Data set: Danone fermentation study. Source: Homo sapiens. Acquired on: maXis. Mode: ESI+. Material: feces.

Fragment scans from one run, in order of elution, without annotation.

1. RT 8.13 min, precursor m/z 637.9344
# mass/charge,int
87.0432,762
88.0466,252
90.9757,180
203.1303,329
226.9502,793
229.1381,309
316.2223,165
329.2403,190
337.1036,201
348.8094,201
362.9283,335
365.1407,216
366.1583,211
475.2964,237
617.4120,268
636.1473,175
636.4316,247
637.9320,999

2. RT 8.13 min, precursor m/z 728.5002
# mass/charge,int
117.0919,17
175.1312,28
186.1295,19
215.1416,23
233.1751,22
273.1906,19
430.9167,11
447.2912,12
717.5031,24
718.0064,19
724.4704,12
724.6045,49
725.6110,22
725.8315,26
726.0280,68
726.5264,66
726.6066,21
728.4982,999

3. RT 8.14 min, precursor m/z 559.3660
# mass/charge,int
81.0306,55
87.0427,55
159.9671,53
177.1238,59
184.8860,138
200.1290,63
203.1295,61
230.9850,68
242.2809,57
249.1578,110
261.1786,63
279.1234,52
493.2934,59
515.3196,59
516.1691,66
536.8572,57
557.3848,92
559.3726,999

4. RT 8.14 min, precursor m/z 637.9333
# mass/charge,int
87.0434,519
90.9743,450
158.9455,282
158.9661,351
203.1241,435
226.9513,999
229.1421,389
254.9035,412
336.9205,458
337.1339,275
338.0984,359
362.9230,519
364.9226,297
430.9097,435
560.2682,297
634.9160,374
635.1812,297
635.4363,336

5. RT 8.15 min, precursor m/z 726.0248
# mass/charge,int
102.0996,133
117.0896,214
154.9650,133
175.1330,290
215.1408,226
226.9486,177
286.8356,133
302.7141,185
337.1073,173
429.2846,177
447.2904,193
586.8314,133
688.4439,133
722.5068,153
723.4035,226
723.6018,737
724.4701,322
726.0280,999

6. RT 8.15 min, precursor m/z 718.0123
# mass/charge,int
81.0298,277
115.0765,187
117.0905,999
118.0945,152
175.1340,207
186.1240,252
215.1447,339
233.1730,256
244.1656,156
313.2029,135
389.2318,156
448.3123,118
505.3488,232
679.4644,128
685.9995,121
703.1240,128
715.5047,456
716.5102,166

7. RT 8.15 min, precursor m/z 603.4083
# mass/charge,int
99.0773,48
125.0644,40
170.0169,48
176.1386,46
186.9142,62
206.1373,40
226.9335,55
286.8820,40
295.2020,65
337.1098,56
365.1334,42
402.8854,45
467.3732,42
582.3791,43
600.8710,56
601.4045,92
601.4978,45
603.4127,999

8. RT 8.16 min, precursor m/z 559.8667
# mass/charge,int
126.0465,112
133.0906,96
148.9367,108
226.9501,208
233.1848,112
282.2905,127
287.0172,131
293.1060,108
293.2330,143
295.1887,123
313.1971,108
353.2760,154
420.9053,112
445.9562,135
541.4362,100
557.3987,147
557.4498,247
559.8662,999

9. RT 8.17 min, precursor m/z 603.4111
# mass/charge,int
90.9746,37
115.0763,39
128.9545,65
158.1331,41
175.1372,48
206.1471,38
211.1484,34
217.8795,36
226.9503,45
264.1826,62
337.1085,82
365.1361,70
533.3820,34
600.4496,59
601.2648,65
601.4070,80
601.4532,61
603.4071,999

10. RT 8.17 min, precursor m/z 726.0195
# mass/charge,int
101.0941,270
117.0914,367
118.0937,206
175.1369,257
184.8850,211
186.1228,403
215.1420,243
244.1653,426
331.2135,206
389.2482,270
447.2921,197
719.9789,211
723.2608,215
723.3989,206
723.6083,463
724.3940,220
724.4498,252
726.0201,999

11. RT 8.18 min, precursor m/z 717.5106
# mass/charge,int
108.0833,143
117.0899,999
175.1312,227
186.1258,418
215.1442,253
226.9556,257
233.1749,155
234.1769,137
244.1712,173
273.1875,224
302.2100,173
389.2484,236
447.2936,292
503.3218,146
505.3275,140
563.3723,188
621.4271,304
715.5231,280

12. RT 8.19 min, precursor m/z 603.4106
# mass/charge,int
128.9498,78
217.0915,71
226.9566,144
233.1911,66
293.2004,60
298.9867,87
338.1004,66
376.7816,57
379.3605,73
544.3599,60
599.8497,64
600.4614,66
600.5005,76
600.9191,96
601.4154,105
601.5253,62
601.7218,57
603.4128,999

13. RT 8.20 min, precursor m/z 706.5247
# mass/charge,int
108.0842,412
117.0900,191
158.9666,211
173.1200,175
175.1333,237
184.8870,142
226.9526,999
242.8544,109
262.1964,165
365.1407,501
366.1534,185
430.9167,171
652.3301,115
702.9547,129
703.5356,284
703.6409,412
704.5324,135
704.6291,208

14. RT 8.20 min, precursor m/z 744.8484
# mass/charge,int
89.0617,154
109.0981,149
117.0883,203
175.1363,221
184.8882,163
186.1331,226
226.9555,361
267.1724,276
336.9314,149
337.0986,172
362.9275,163
370.2503,158
409.2810,176
417.2204,149
563.3734,176
738.4862,167
742.5078,384
744.8428,999

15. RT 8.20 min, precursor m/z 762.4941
# mass/charge,int
218.9255,86
226.9513,317
279.1276,80
305.1578,88
337.1005,104
362.9043,93
438.2155,83
488.8661,202
544.8993,93
728.2532,83
728.4994,999
728.5735,109
729.0092,506
729.5182,262
729.9998,130
759.0081,91
759.5355,106
760.5427,182

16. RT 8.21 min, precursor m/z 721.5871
# mass/charge,int
81.0314,229
115.0732,195
117.0905,501
175.1325,223
215.1447,138
226.9558,159
233.1740,155
244.1686,369
273.1823,199
302.2091,205
331.7248,175
389.2523,175
447.2954,134
505.3313,132
561.3585,124
563.3928,152
718.5255,126
721.5872,999

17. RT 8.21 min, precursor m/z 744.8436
# mass/charge,int
129.9893,100
135.0021,103
184.8885,90
200.9520,232
228.7936,106
291.2181,93
314.8630,82
336.9208,80
341.0143,87
389.2419,108
409.7662,100
438.3021,147
487.3255,136
525.8458,175
680.6079,87
725.8149,85
741.5404,106
744.8462,999

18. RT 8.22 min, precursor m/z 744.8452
# mass/charge,int
175.1316,123
200.9498,266
233.1728,95
298.9385,92
303.2245,95
307.2804,99
337.1046,97
343.2513,81
369.9203,90
386.7419,88
392.7976,81
438.2831,127
574.8906,97
737.5270,118
741.4861,120
742.5064,88
743.1948,83
744.8456,999

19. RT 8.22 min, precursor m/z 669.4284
# mass/charge,int
90.9758,89
190.9937,64
226.9522,101
255.1518,95
258.1610,81
362.9314,91
395.9545,81
401.2383,74
445.2794,70
599.4409,199
600.4464,126
621.4144,178
622.4065,95
665.9618,66
666.4557,89
667.4476,130
667.4888,101
669.4324,999

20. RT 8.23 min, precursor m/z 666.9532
# mass/charge,int
87.0429,152
185.8809,138
200.1228,200
226.9526,252
227.8358,152
229.1032,166
351.1188,157
351.2360,162
400.7681,190
430.9152,195
552.3494,209
555.2053,147
599.4236,999
600.4280,366
617.3945,133
647.4038,157
663.4722,238
664.4355,328

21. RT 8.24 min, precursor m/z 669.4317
# mass/charge,int
87.0440,103
90.9773,61
156.0966,29
159.1388,27
200.1238,31
229.1415,38
244.1794,28
599.4273,330
600.4299,222
621.1705,25
621.4096,105
622.4186,41
647.4323,31
666.6652,33
666.7733,33
666.9539,127
667.4481,129
669.4318,999

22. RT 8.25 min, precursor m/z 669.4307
# mass/charge,int
87.0439,63
90.9790,17
203.1308,16
216.9242,19
229.1452,15
287.6818,20
311.2882,18
341.1948,15
599.4243,188
600.4263,79
601.4319,18
621.4114,37
622.4173,29
646.9420,17
647.4355,17
666.9566,125
667.4533,128
669.4311,999

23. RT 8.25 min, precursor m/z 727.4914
# mass/charge,int
99.0771,42
115.0731,28
119.0971,27
158.9597,29
175.1314,29
186.1218,31
233.1785,69
337.0995,37
345.8039,26
389.2187,30
599.4375,33
641.4453,32
717.5145,33
724.4710,60
725.0162,58
725.1517,42
725.5100,96
727.4913,999

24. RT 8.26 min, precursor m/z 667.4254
# mass/charge,int
87.0447,649
90.9773,246
200.1216,219
284.1568,163
287.6918,205
308.2043,121
337.2713,114
353.2151,118
599.4282,999
600.4321,423
621.4077,149
622.4186,132
646.4297,135
650.3720,121
664.3626,121
664.4786,278
665.4351,142
665.4867,191

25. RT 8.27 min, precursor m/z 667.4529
# mass/charge,int
81.0305,91
87.0428,523
90.9750,117
145.0806,148
200.1194,211
258.1641,122
284.8154,96
311.2935,151
316.6991,109
599.3604,91
599.4308,999
600.4290,268
646.4199,159
664.4486,109
664.9324,125
664.9717,125
665.4594,138
667.4559,851

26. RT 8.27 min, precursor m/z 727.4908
# mass/charge,int
87.0452,65
108.0889,42
162.9992,45
182.8943,56
184.8918,56
186.9097,41
215.1520,124
320.8617,105
337.0444,42
337.1007,162
561.3683,69
713.5371,42
724.4650,42
724.5610,54
724.9785,92
725.0346,71
725.5176,120
727.4966,999

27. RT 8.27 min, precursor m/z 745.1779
# mass/charge,int
81.0319,99
88.0528,92
216.1508,99
226.9546,234
233.1747,102
244.1711,144
247.8285,94
337.0984,159
351.2354,104
409.2723,119
461.3061,104
505.3368,99
530.1055,104
651.8809,94
742.5162,139
742.8269,159
743.4382,102
745.1779,999

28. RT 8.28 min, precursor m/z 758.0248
# mass/charge,int
158.9646,68
168.1200,49
186.1289,60
244.1653,49
337.1089,57
365.1362,361
366.1395,107
420.8846,48
445.2266,52
714.3740,43
727.4831,51
755.0354,96
755.5119,53
755.5481,57
756.0163,48
756.1488,58
756.5214,77
758.0220,999

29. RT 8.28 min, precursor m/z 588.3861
# mass/charge,int
81.0300,87
97.1042,65
133.0846,54
184.8899,154
206.1097,59
226.9485,56
235.1588,63
265.0825,104
315.1819,63
320.8556,54
373.8308,54
575.2282,76
584.8809,54
585.3210,85
585.4636,100
585.9216,82
586.4217,100
588.3875,999

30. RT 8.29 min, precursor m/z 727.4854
# mass/charge,int
83.9838,54
131.0339,49
137.1040,40
166.1294,43
175.1361,42
184.8919,48
312.8258,49
320.8628,54
337.0642,43
337.1022,797
338.1090,147
339.1114,76
445.2788,47
505.3406,48
699.5657,46
725.1663,49
725.8151,50
727.4927,999

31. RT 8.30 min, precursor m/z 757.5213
# mass/charge,int
117.0880,53
128.9533,16
130.0517,19
133.9835,18
216.9181,23
226.9510,22
365.1360,246
366.1389,59
415.2882,16
420.8951,24
710.2484,16
717.4885,16
750.4230,20
752.1789,23
754.6524,20
755.0444,122
755.5454,87
757.5211,999

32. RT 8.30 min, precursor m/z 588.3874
# mass/charge,int
157.1201,47
184.8903,50
185.8874,33
249.0726,33
295.0947,34
307.1019,36
383.9686,37
467.5394,35
515.8442,34
555.8595,36
565.3794,49
580.1876,37
585.4318,51
585.4623,37
585.8994,50
586.3716,43
586.4221,64
588.3867,999

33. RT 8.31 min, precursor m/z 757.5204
# mass/charge,int
175.1285,25
215.1550,12
226.9503,25
233.1749,36
302.7039,16
329.2000,10
365.1309,16
366.1398,20
418.2953,16
591.7979,12
672.3105,12
677.2629,11
754.5167,11
754.9698,11
755.0475,32
755.4223,15
755.5449,39
757.5193,999

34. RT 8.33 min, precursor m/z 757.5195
# mass/charge,int
117.0923,10
175.1334,8
186.1250,8
215.1486,11
216.9148,9
233.1738,24
255.1570,9
273.1870,8
291.2131,11
302.2090,9
365.1388,29
556.8641,8
746.5403,17
747.0378,22
754.0046,8
755.0389,67
755.5449,74
757.5211,999

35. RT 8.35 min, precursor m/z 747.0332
# mass/charge,int
87.0445,47
117.0899,187
175.1308,106
186.1238,145
215.1408,72
226.9526,43
244.1682,47
563.3767,66
621.4129,56
737.5008,55
743.5212,63
743.8685,45
744.7191,50
744.8468,566
745.1825,999
745.4471,47
745.5169,580

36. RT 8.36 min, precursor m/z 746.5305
# mass/charge,int
99.0820,63
115.0761,91
117.0908,268
175.1337,129
186.1262,152
215.1475,127
244.1628,116
273.1885,72
274.1924,70
302.2079,146
447.2969,137
505.3340,90
621.4116,83
622.4335,75
679.4490,57
743.1926,78
744.4976,147
744.8469,999

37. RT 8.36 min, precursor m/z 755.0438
# mass/charge,int
117.0912,526
158.9627,175
175.1330,235
197.1146,213
226.9475,244
233.1743,175
273.1902,235
365.1337,191
387.2455,166
389.2507,179
437.1913,172
447.2920,391
503.3341,166
737.5087,163
746.5327,191
747.0306,210
753.4792,179
755.0382,999

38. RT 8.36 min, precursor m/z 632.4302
# mass/charge,int
90.9760,61
158.9636,48
175.1373,31
184.8879,36
200.9505,58
215.1444,43
226.9521,140
233.0845,40
273.1859,39
293.2101,33
358.8711,65
362.9290,73
430.9141,100
612.4269,47
629.4803,63
629.9543,58
630.4258,48
632.4332,999

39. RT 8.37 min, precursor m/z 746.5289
# mass/charge,int
101.0988,75
117.0913,311
175.1331,143
186.1221,233
215.1423,77
233.1723,74
244.1667,237
273.1915,160
302.2076,112
331.2266,68
447.2895,91
563.3791,62
621.4180,74
743.1959,85
744.1489,118
744.2080,67
744.5175,103
744.8467,999

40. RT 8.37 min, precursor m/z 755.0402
# mass/charge,int
117.0908,232
157.1197,224
175.1306,406
215.1265,220
215.1492,386
226.9511,286
255.1529,182
313.1994,224
365.1445,286
430.9169,182
447.2885,216
505.3446,332
563.3893,178
679.4577,290
723.1909,207
737.5098,394
746.5399,220
755.0457,999

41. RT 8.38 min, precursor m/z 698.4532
# mass/charge,int
87.0444,59
184.8886,41
200.1177,58
203.1322,45
216.9188,35
226.9518,144
287.1863,50
294.9325,44
322.8671,44
338.1070,42
420.4536,38
430.9165,56
669.4637,38
675.3321,35
675.4465,42
695.9711,50
696.4707,128
698.4540,999

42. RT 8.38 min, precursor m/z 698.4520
# mass/charge,int
87.0440,97
117.0906,29
158.9644,31
185.1167,26
203.1284,36
204.1281,24
226.9498,103
272.1999,24
337.0974,33
359.2050,29
365.1353,33
430.9186,59
675.4504,40
695.4579,26
695.5302,29
695.9764,148
696.4827,134
698.4509,999

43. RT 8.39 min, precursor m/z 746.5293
# mass/charge,int
81.0323,117
117.0918,196
159.1412,60
175.1307,143
186.1245,87
215.1456,85
233.1787,103
273.1931,103
302.2078,91
302.7135,71
389.2495,58
447.2928,94
505.3312,65
563.3725,75
679.4573,80
737.5004,75
743.5453,63
744.8483,999

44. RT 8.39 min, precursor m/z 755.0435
# mass/charge,int
117.0908,172
157.1035,129
226.9530,145
273.1849,162
302.2065,136
313.1945,141
331.2070,233
448.2942,131
503.3234,126
563.3865,138
619.3978,119
621.4235,145
679.4821,112
747.5328,114
751.4728,167
753.4945,194
753.5422,213
755.0419,999

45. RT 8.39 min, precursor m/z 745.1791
# mass/charge,int
81.0308,71
101.0964,64
117.0882,170
175.1325,101
200.9530,66
215.1447,180
244.1654,66
273.1866,85
302.2017,72
331.2294,67
389.2507,82
447.2889,111
505.3484,68
554.3570,75
563.3879,75
743.2178,69
743.5249,96
745.1796,999

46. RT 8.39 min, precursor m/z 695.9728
# mass/charge,int
87.0459,999
119.1091,152
158.1028,152
203.1252,250
216.9268,277
226.9527,312
311.2944,170
352.9071,170
353.7906,161
420.8887,192
431.9049,178
488.8752,152
675.9324,263
683.9537,152
693.4848,210
693.6722,152
694.4530,170
695.9635,642

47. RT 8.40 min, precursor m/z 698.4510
# mass/charge,int
81.0309,20
87.0438,54
184.8855,16
200.1171,17
226.9563,24
258.1628,30
311.2867,19
337.1046,29
365.1394,25
430.9091,39
675.4532,23
675.9544,33
695.5325,20
695.6838,16
695.9738,83
696.4785,100
696.6188,15
698.4515,999

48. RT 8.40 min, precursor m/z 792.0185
# mass/charge,int
87.0451,90
184.8917,76
226.9513,210
365.1337,66
698.4843,65
708.9440,70
727.5095,68
744.8592,109
747.4926,81
757.5259,999
758.0255,540
758.5106,219
759.0182,144
788.5231,72
788.5594,109
789.0584,92
789.5765,111
790.5160,136

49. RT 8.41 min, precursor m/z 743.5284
# mass/charge,int
81.0313,406
115.0742,392
117.0889,365
157.1194,278
175.1345,415
186.1228,999
200.9481,283
273.1869,702
325.2220,287
438.2793,338
447.2907,520
467.3126,319
505.3221,274
506.3339,324
563.3737,338
621.4164,333
679.4608,338
743.5262,429

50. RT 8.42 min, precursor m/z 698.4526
# mass/charge,int
87.0439,77
226.9532,57
229.1455,22
242.9290,10
287.1854,15
337.0582,11
371.2332,10
380.9461,12
430.9100,12
526.3529,12
582.5313,12
647.3945,11
675.4470,37
675.9507,23
689.4398,11
695.9758,92
696.4815,116
698.4515,999

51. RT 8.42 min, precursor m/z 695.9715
# mass/charge,int
87.0438,972
158.9646,210
203.1252,178
216.9233,127
218.9167,157
226.9476,264
337.1052,172
352.7999,122
498.8977,125
630.9219,122
646.9295,148
675.4441,329
675.9383,196
676.4460,234
677.4622,130
693.4420,157
693.4854,142
695.9728,999

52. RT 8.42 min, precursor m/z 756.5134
# mass/charge,int
81.0314,40
175.1353,73
182.9013,42
197.1158,53
226.9497,50
273.1790,53
337.1132,41
365.1361,51
389.2469,58
563.3642,45
564.3758,44
622.4039,48
737.4973,47
738.4965,46
752.5038,41
754.0513,49
754.5176,93
756.5099,999

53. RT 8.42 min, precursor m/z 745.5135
# mass/charge,int
81.0306,236
99.0827,128
115.0763,186
117.0910,254
157.1205,129
175.1303,135
186.1235,173
215.1471,168
226.9493,126
302.2112,115
325.2209,186
389.2484,149
447.2869,133
742.4965,113
743.0020,193
743.2003,142
743.5266,274
745.5142,999

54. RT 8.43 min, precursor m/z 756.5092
# mass/charge,int
157.1213,50
158.9635,46
197.1113,44
226.9522,74
301.1974,47
331.2237,58
352.7993,45
365.1330,81
389.2446,82
447.2924,72
505.3430,50
563.3742,57
619.4030,49
621.4141,68
720.0466,50
753.5012,54
754.5267,149
756.5068,999

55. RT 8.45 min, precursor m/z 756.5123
# mass/charge,int
115.0738,87
117.0895,38
123.0755,44
156.0856,37
157.1266,52
226.9532,109
342.2165,37
488.8739,40
563.3889,60
585.4113,38
603.3960,41
746.5184,44
753.4724,78
753.7594,55
754.0272,82
754.1617,51
754.5338,107
756.5096,999

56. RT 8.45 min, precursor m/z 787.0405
# mass/charge,int
90.9793,111
200.9506,85
226.9492,210
302.2086,105
337.1119,192
365.1392,97
380.2511,65
398.8252,71
514.7865,63
699.4482,65
701.5038,65
756.5269,91
757.5324,149
783.5217,115
784.5608,131
785.0670,69
785.5192,238
787.0416,999

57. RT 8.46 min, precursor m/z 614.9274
# mass/charge,int
184.8936,205
206.1516,216
216.9229,222
293.2088,183
337.1045,250
342.2295,222
349.6826,211
355.2591,205
475.9125,183
582.3400,278
594.9096,339
595.4166,205
611.3390,189
611.3881,605
611.8849,999
612.3971,549
612.8897,266
614.9230,239

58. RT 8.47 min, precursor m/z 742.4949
# mass/charge,int
81.0305,122
87.0455,164
101.0953,137
175.1333,195
200.9527,173
226.9550,161
244.1640,117
273.1851,203
389.2493,132
409.7796,125
430.9160,112
438.2855,173
467.3178,122
503.3174,132
563.3871,169
584.3985,110
737.4595,144
742.4947,999

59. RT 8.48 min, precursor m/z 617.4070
# mass/charge,int
90.9761,33
107.9626,30
117.0881,34
128.9524,35
215.1590,32
226.9523,48
235.1657,33
334.1706,29
337.0961,43
338.1155,35
571.3773,32
573.3931,38
612.4108,30
614.9216,47
615.3254,35
615.4229,51
615.5916,69
617.4094,999

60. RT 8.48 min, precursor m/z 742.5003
# mass/charge,int
87.0427,245
99.0813,116
117.0935,118
157.1218,118
175.1302,135
226.9527,238
313.1986,118
325.2178,135
337.1058,124
554.3772,112
563.3759,135
672.6956,110
679.4653,215
719.9881,139
737.5061,202
738.5141,139
739.4914,107
742.4955,999

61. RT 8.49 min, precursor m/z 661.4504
# mass/charge,int
157.1219,38
177.1196,35
200.1252,71
206.1408,30
252.8741,113
264.1873,42
320.8629,39
337.1065,41
357.8991,43
362.7591,39
505.3312,32
512.6799,38
581.4723,33
658.9759,60
659.4292,36
659.4749,84
659.6092,34
661.4553,999

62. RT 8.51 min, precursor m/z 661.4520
# mass/charge,int
90.9736,30
99.0799,39
115.0762,18
117.0939,31
159.1404,19
166.1311,23
184.8872,47
226.9535,23
233.0720,31
235.1644,38
255.1589,26
337.1233,20
438.4233,19
650.4508,26
658.4037,19
658.4750,49
658.9754,69
661.4546,999

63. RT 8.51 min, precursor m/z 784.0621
# mass/charge,int
117.0897,244
176.1390,152
184.8879,173
186.0726,136
226.9495,291
252.8772,160
273.1862,186
365.1308,131
389.2512,129
447.2971,131
505.3278,218
563.3826,142
621.4147,131
780.0049,134
780.5490,123
781.5850,178
781.6345,121
784.0685,999

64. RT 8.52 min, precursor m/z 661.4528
# mass/charge,int
158.9666,24
184.8880,90
206.1407,25
226.9437,21
252.8162,19
252.8791,50
253.8614,19
320.8658,29
371.2502,17
403.2537,29
409.2779,18
410.8609,21
548.8441,20
564.3896,18
604.8359,21
658.5020,18
659.4739,85
661.4540,999

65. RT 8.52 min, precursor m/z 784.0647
# mass/charge,int
81.0319,243
117.0903,212
175.1312,664
215.1426,339
216.9207,222
226.9491,246
233.1764,219
331.2154,219
338.1039,202
389.2538,260
445.2737,202
447.2934,233
505.3342,325
619.4011,240
621.4235,428
737.4944,229
763.8172,202
784.0588,999

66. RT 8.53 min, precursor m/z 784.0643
# mass/charge,int
99.0797,166
117.0899,402
215.1471,193
226.9541,150
273.1793,152
331.1880,133
362.9336,133
365.1341,145
447.2952,132
505.3358,183
563.3754,173
621.4050,133
698.4583,139
736.5003,118
775.5489,127
781.5455,142
781.5767,195
784.0679,999

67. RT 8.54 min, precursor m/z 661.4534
# mass/charge,int
90.9762,33
99.0744,43
184.8901,67
226.9512,48
252.8765,116
293.7126,37
346.8513,29
362.9275,38
409.2763,37
428.9515,32
457.8344,31
458.2989,30
505.3159,37
525.8107,36
641.4360,38
643.3921,37
659.4799,45
661.4526,999

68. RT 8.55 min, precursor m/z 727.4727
# mass/charge,int
87.0425,57
108.0839,15
203.1300,28
215.1472,19
226.9503,33
337.1038,23
337.2446,16
420.8947,13
456.8335,24
686.4390,18
704.4709,28
704.9709,20
705.4763,30
719.8166,14
724.9938,158
725.2712,20
725.4970,119
727.4736,999

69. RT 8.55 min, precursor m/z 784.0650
# mass/charge,int
99.0793,159
117.0922,164
186.1221,191
226.9547,264
302.2086,304
331.2270,130
389.2530,260
503.3428,137
505.3299,152
563.3763,206
606.5405,171
621.4177,176
776.0395,154
777.5530,203
780.5104,174
780.8284,135
782.5258,145
784.0675,999

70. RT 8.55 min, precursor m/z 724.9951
# mass/charge,int
87.0438,752
117.0890,228
198.1221,190
226.9479,200
252.8717,290
341.1835,195
373.2477,209
433.8496,209
457.2864,224
573.3660,214
646.4359,209
704.4669,999
704.9489,271
705.0265,181
715.4325,185
721.5068,224
721.5413,257
724.9912,871

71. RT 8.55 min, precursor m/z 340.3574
# mass/charge,int
80.9481,90
83.0748,72
88.0672,68
111.0788,136
134.9972,48
150.0763,44
163.1506,46
184.8928,57
197.0884,59
199.1476,53
296.3445,53
299.1575,53
321.3131,143
337.1118,61
338.1053,404
338.3333,145
338.3873,55
340.3596,999

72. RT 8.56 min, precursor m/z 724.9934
# mass/charge,int
87.0439,851
158.9620,269
184.8862,476
203.1264,278
226.9529,186
229.1431,216
252.8747,171
337.1036,201
681.4564,139
685.4423,165
704.4298,177
704.4685,541
704.9815,538
705.4730,207
721.5041,234
721.9999,151
723.1424,157
724.9955,999

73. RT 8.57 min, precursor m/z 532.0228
# mass/charge,int
90.9789,91
158.9647,229
200.9515,74
215.1467,57
226.9492,483
244.8446,120
294.8436,72
296.9926,65
325.0150,54
340.7376,61
348.7946,70
414.2847,61
417.2270,59
466.8843,52
490.9837,52
530.0331,54
530.3824,170
532.0261,999

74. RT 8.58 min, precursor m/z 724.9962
# mass/charge,int
87.0442,941
108.0862,129
117.0904,271
168.0747,145
184.8929,135
203.1254,139
226.9541,213
259.1659,129
261.1631,151
320.8665,135
627.6865,135
646.4109,129
685.4319,213
704.4664,242
704.9673,393
722.5104,184
723.4837,168
724.9892,999
